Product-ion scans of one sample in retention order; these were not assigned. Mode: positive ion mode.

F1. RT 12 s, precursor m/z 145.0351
84.960:100 122.019:85 102.970:33 120.981:21 121.966:13 59.941:12 117.969:8 97.007:8 133.965:7 132.957:7 118.967:6 116.962:4 116.972:4 134.972:4 75.936:4 100.967:4 115.954:4 56.965:3

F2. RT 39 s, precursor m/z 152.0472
152.047:100 128.019:44 59.073:32 100.024:21 111.968:18 105.003:16 58.066:15 110.060:12 146.030:7 130.017:6 70.942:6 129.979:5 97.009:5 92.950:5 129.021:4 113.964:4 118.035:4 107.960:4

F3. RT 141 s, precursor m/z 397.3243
379.314:100 397.324:18 380.317:15 184.074:2 337.205:1

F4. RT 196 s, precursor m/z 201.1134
128.143:100 201.114:46 90.977:22 173.106:6 55.946:4

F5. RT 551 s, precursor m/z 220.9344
90.977:100 174.985:13 196.939:12 84.960:6

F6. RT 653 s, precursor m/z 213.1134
213.114:100 89.060:14 88.076:6 92.984:3

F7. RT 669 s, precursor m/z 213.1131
213.114:100 89.060:7 88.076:5 133.086:4 145.043:4 197.107:4 55.014:3 51.894:3

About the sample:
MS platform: Q Exactive
Run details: method: Kinetex 1.3 um C18; run type: blank
Dataset: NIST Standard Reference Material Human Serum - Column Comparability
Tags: GNPS, NIST, Serum, Chromatography
